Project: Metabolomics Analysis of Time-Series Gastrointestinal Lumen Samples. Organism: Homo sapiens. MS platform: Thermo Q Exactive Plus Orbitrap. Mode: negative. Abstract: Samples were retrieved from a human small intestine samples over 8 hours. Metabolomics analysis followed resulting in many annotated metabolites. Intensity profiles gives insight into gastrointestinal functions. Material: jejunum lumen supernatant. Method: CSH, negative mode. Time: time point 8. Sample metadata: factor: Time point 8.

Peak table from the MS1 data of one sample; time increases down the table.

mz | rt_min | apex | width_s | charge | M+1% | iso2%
795.593 | 9.79 | 1.5e5 | 11 | - | - | -
382.914 | 9.79 | 1.4e5 | 3 | - | - | -
212.100 | 9.80 | 2.1e5 | 10 | - | - | -
210.931 | 9.80 | 1.5e5 | 5 | - | - | -
213.019 | 9.81 | 1.6e5 | 9 | - | - | -
482.332 | 9.81 | 1.5e5 | 3 | - | - | -
675.701 | 9.81 | 1.3e5 | 8 | - | - | -
140.984 | 9.81 | 2.8e5 | 11 | - | - | -
181.008 | 9.81 | 1.8e5 | 3 | - | - | -
212.927 | 9.82 | 2.7e5 | 2 | - | - | -
211.226 | 9.82 | 2.6e5 | 2 | - | - | -
213.136 | 9.82 | 1.4e5 | 3 | - | - | -
135.034 | 9.84 | 2.6e5 | 6 | - | - | -
619.460 | 9.84 | 1.6e5 | 4 | - | - | -
226.090 | 9.85 | 1.6e5 | 3 | - | - | -
137.026 | 9.86 | 1.8e5 | 2 | - | - | -
445.220 | 9.86 | 1.8e5 | 6 | - | - | -
336.909 | 9.86 | 1.7e5 | 3 | - | - | -
213.133 | 9.86 | 1.6e5 | 24 | - | - | -
272.095 | 9.86 | 1.3e5 | 3 | - | - | -
507.375 | 9.86 | 2.2e5 | 2 | - | - | -
777.590 | 9.86 | 1.3e5 | 5 | - | - | -
447.217 | 9.86 | 1.2e5 | 4 | - | - | -
819.638 | 9.88 | 3.3e5 | 13 | 1 | 63 | -
212.926 | 9.88 | 2.9e5 | 2 | - | - | -
211.227 | 9.88 | 2.9e5 | 2 | - | - | -
445.353 | 9.88 | 1.3e5 | 9 | - | - | -
217.038 | 9.88 | 1.3e5 | 3 | - | - | -
278.938 | 9.88 | 1.2e5 | 2 | - | - | -
537.015 | 9.88 | 1.2e5 | 14 | - | - | -
116.927 | 9.89 | 1.5e5 | 5 | - | - | -
508.935 | 9.90 | 1.5e5 | 3 | - | - | -
300.911 | 9.90 | 1.4e5 | 5 | - | - | -
196.024 | 9.90 | 1.4e5 | 5 | - | - | -
805.623 | 9.90 | 1.4e5 | 6 | - | - | -
314.927 | 9.91 | 3.4e5 | 76 | - | - | -
141.009 | 9.91 | 2.5e5 | 19 | - | - | -
276.942 | 9.91 | 2.3e5 | 16 | - | - | -
427.017 | 9.91 | 1.5e5 | 4 | - | - | -
141.047 | 9.92 | 2.3e5 | 6 | - | - | -
793.691 | 9.92 | 1.7e5 | 3 | - | - | -
212.132 | 9.93 | 1.4e6 | 3 | - | - | -
332.995 | 9.94 | 1.6e5 | 6 | - | - | -
215.081 | 9.94 | 1.4e5 | 3 | - | - | -
213.022 | 9.96 | 1.6e5 | 7 | - | - | -
434.980 | 9.96 | 1.3e5 | 3 | - | - | -
240.945 | 9.96 | 2.1e5 | 5 | - | - | -
212.127 | 9.98 | 7.4e5 | 4 | - | - | -
213.089 | 9.98 | 1.5e5 | 3 | - | - | -
256.956 | 9.98 | 1.3e5 | 4 | - | - | -
135.034 | 9.99 | 2.4e5 | 8 | - | - | -
143.990 | 9.99 | 1.3e5 | 3 | - | - | -
212.020 | 9.99 | 1.3e6 | 8 | - | - | -
344.929 | 9.99 | 2.7e5 | 33 | - | - | -
140.986 | 9.99 | 2.2e5 | 2 | - | - | -
300.009 | 9.99 | 1.3e5 | 9 | - | - | -
497.001 | 9.99 | 1.2e5 | 5 | - | - | -
232.978 | 10.02 | 1.7e5 | 6 | - | - | -
126.091 | 10.02 | 1.4e5 | 5 | - | - | -
196.024 | 10.04 | 1.6e5 | 5 | - | - | -
212.052 | 10.04 | 2.7e5 | 8 | - | - | -
322.948 | 10.05 | 1.4e5 | 6 | - | - | -
137.026 | 10.07 | 2.8e5 | 10 | - | - | -
135.034 | 10.07 | 2.0e5 | 2 | - | - | -
213.133 | 10.08 | 1.6e5 | 9 | - | - | -
214.079 | 10.09 | 9.7e5 | 21 | 1 | 10 | 7
413.002 | 10.10 | 2.4e5 | 5 | - | - | -
141.009 | 10.10 | 2.2e5 | 3 | - | - | -
136.990 | 10.10 | 1.3e5 | 4 | - | - | -
211.227 | 10.10 | 3.1e5 | 7 | - | - | -
135.034 | 10.10 | 2.8e5 | 5 | - | - | -
159.101 | 10.12 | 1.3e5 | 6 | - | - | -
214.080 | 10.13 | 9.5e5 | 8 | - | - | -
212.096 | 10.14 | 2.5e5 | 19 | - | - | -
148.112 | 10.14 | 1.6e5 | 7 | - | - | -
140.985 | 10.14 | 2.9e5 | 4 | - | - | -
262.976 | 10.15 | 1.5e5 | 3 | - | - | -
156.943 | 10.16 | 1.6e5 | 2 | - | - | -
468.969 | 10.16 | 1.3e5 | 6 | - | - | -
176.948 | 10.17 | 1.4e5 | 3 | - | - | -
146.023 | 10.17 | 1.4e5 | 4 | - | - | -
482.332 | 10.17 | 1.7e5 | 12 | - | - | -
116.024 | 10.17 | 1.3e5 | 2 | - | - | -
135.034 | 10.18 | 2.9e5 | 9 | - | - | -
445.220 | 10.18 | 2.6e5 | 4 | - | - | -
141.022 | 10.18 | 2.2e5 | 45 | - | - | -
483.326 | 10.18 | 2.0e5 | 2 | - | - | -
508.374 | 10.18 | 1.8e5 | 2 | - | - | -
672.414 | 10.18 | 1.6e5 | 4 | - | - | -
893.679 | 10.18 | 1.6e5 | 4 | - | - | -
213.014 | 10.18 | 1.3e5 | 2 | - | - | -
270.974 | 10.18 | 1.3e5 | 12 | - | - | -
383.174 | 10.19 | 1.6e5 | 6 | - | - | -
455.249 | 10.19 | 1.4e5 | 6 | - | - | -
137.026 | 10.20 | 2.4e5 | 2 | - | - | -
213.135 | 10.20 | 1.8e5 | 9 | - | - | -
213.089 | 10.20 | 1.8e5 | 17 | - | - | -
415.305 | 10.20 | 1.8e5 | 6 | - | - | -
212.048 | 10.20 | 1.2e5 | 3 | - | - | -
293.175 | 10.21 | 8.0e5 | 10 | 1 | 25 | -
